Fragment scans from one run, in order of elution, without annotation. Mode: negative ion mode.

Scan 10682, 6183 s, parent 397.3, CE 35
- 272.2 (2)
- 309.2 (3)
- 325.4 (100)
- 327.4 (5)
- 335.3 (9)
- 337.4 (4)
- 343.3 (55)
- 351.5 (4)
- 353.3 (19)
- 379.3 (23)

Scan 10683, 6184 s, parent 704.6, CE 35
- 450.3 (26)
- 647.6 (30)
- 649.6 (34)
- 651.7 (27)
- 668.6 (27)
- 686.7 (94)
- 687.7 (100)
- 688.9 (46)
- 689.9 (29)
- 704.7 (40)

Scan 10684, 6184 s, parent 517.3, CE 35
- 279.3 (3)
- 447.9 (2)
- 463.4 (100)
- 473.5 (10)
- 474.4 (2)
- 475.4 (5)
- 499.6 (8)
- 500.6 (2)
- 501.5 (14)

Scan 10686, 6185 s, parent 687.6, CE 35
- 641.7 (100)

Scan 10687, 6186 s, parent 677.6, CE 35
- 355.2 (20)
- 479.3 (30)
- 575.6 (16)
- 605.7 (26)
- 616.8 (37)
- 625.5 (17)
- 634.1 (53)
- 635.7 (19)
- 643.7 (21)
- 661.5 (100)

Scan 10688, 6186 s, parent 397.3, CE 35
- 309.1 (5)
- 312.3 (6)
- 325.4 (100)
- 335.6 (19)
- 339.3 (12)
- 343.4 (42)
- 353.0 (27)
- 359.4 (5)
- 361.3 (13)
- 379.4 (54)

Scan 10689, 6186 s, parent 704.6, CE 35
- 448.3 (8)
- 449.6 (10)
- 450.5 (10)
- 643.8 (16)
- 669.5 (11)
- 686.7 (37)
- 687.7 (100)
- 688.9 (43)
- 689.9 (21)
- 704.9 (12)

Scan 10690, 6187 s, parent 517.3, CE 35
- 431.4 (3)
- 463.4 (100)
- 472.7 (2)
- 473.5 (6)
- 475.5 (10)
- 499.3 (4)
- 501.5 (4)
- 513.5 (3)

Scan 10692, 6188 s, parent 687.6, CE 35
- 641.7 (100)

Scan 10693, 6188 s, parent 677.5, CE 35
- 473.4 (32)
- 559.0 (23)
- 563.4 (35)
- 600.5 (31)
- 605.8 (74)
- 617.0 (54)
- 619.6 (32)
- 636.6 (26)
- 660.7 (93)
- 661.8 (100)

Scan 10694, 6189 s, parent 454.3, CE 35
- 407.6 (24)
- 408.4 (100)
- 435.3 (2)

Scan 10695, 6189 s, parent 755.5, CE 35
- 701.7 (100)

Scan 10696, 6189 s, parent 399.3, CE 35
- 325.3 (100)
- 327.4 (27)
- 337.3 (28)
- 341.4 (9)
- 343.4 (64)
- 345.3 (29)
- 355.3 (31)
- 363.4 (22)
- 381.4 (58)
- 391.0 (8)

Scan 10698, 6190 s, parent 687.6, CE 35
- 641.7 (100)

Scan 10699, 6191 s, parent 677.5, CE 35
- 590.6 (10)
- 615.8 (51)
- 616.6 (19)
- 624.6 (16)
- 631.7 (16)
- 633.4 (19)
- 634.2 (20)
- 642.7 (25)
- 659.8 (100)
- 660.6 (13)

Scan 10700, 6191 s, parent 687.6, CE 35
- 641.7 (70)
- 642.7 (100)
- 687.7 (3)

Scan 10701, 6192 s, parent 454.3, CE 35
- 407.6 (16)
- 408.4 (100)
- 435.4 (2)
- 436.1 (5)

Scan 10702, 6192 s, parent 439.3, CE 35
- 137.2 (18)
- 325.4 (15)
- 379.9 (31)
- 381.2 (62)
- 397.0 (50)
- 397.6 (21)
- 403.3 (48)
- 405.3 (100)
- 422.9 (65)
- 423.6 (53)

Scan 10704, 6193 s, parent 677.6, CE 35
- 380.2 (15)
- 508.0 (16)
- 593.3 (11)
- 597.4 (33)
- 616.3 (100)
- 624.6 (23)
- 632.4 (20)
- 633.6 (33)
- 659.9 (68)
- 660.7 (45)

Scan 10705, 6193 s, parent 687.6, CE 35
- 641.7 (50)
- 642.7 (100)
- 669.8 (2)

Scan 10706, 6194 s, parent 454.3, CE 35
- 407.6 (20)
- 408.4 (100)
- 435.4 (2)
- 436.2 (4)

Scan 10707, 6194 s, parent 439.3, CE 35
- 355.6 (13)
- 356.5 (10)
- 378.6 (9)
- 380.5 (9)
- 384.6 (11)
- 395.4 (13)
- 397.5 (34)
- 403.2 (12)
- 405.3 (45)
- 423.5 (100)

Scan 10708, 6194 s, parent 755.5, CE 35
- 701.7 (100)

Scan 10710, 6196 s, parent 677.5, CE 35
- 429.4 (14)
- 597.6 (44)
- 615.7 (94)
- 616.8 (13)
- 617.9 (16)
- 633.7 (50)
- 642.2 (14)
- 642.8 (14)
- 659.8 (100)
- 660.9 (35)

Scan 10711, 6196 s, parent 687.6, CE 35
- 641.8 (28)
- 642.8 (100)

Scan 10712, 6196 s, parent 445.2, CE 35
- 381.2 (100)
- 400.5 (20)
- 401.5 (16)
- 407.4 (25)
- 408.4 (36)
- 409.5 (20)
- 413.3 (20)
- 426.3 (14)
- 427.4 (15)
- 429.4 (10)

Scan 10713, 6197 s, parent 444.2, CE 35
- 213.3 (19)
- 313.5 (21)
- 387.7 (91)
- 388.4 (81)
- 397.6 (23)
- 399.4 (62)
- 407.2 (83)
- 408.2 (100)
- 425.6 (42)
- 427.3 (35)

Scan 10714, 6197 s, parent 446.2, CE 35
- 382.0 (74)
- 401.4 (55)
- 407.4 (39)
- 408.4 (50)
- 409.5 (41)
- 410.4 (57)
- 419.3 (42)
- 429.3 (100)
- 431.4 (85)
- 440.1 (37)

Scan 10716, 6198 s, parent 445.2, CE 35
- 377.3 (7)
- 381.0 (100)
- 398.3 (7)
- 401.2 (11)
- 407.0 (10)
- 407.7 (14)
- 408.4 (23)
- 409.3 (11)
- 413.2 (14)
- 427.3 (19)

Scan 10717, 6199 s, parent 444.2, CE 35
- 354.2 (13)
- 387.2 (46)
- 388.4 (10)
- 399.2 (13)
- 400.2 (13)
- 407.3 (100)
- 408.4 (29)
- 415.6 (9)
- 425.5 (31)
- 426.4 (21)

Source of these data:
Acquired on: LTQ-FT (Thermo Fisher Scientific)
Sample: blank or medium control
Project: LC-MS analysis of parsley
Accession: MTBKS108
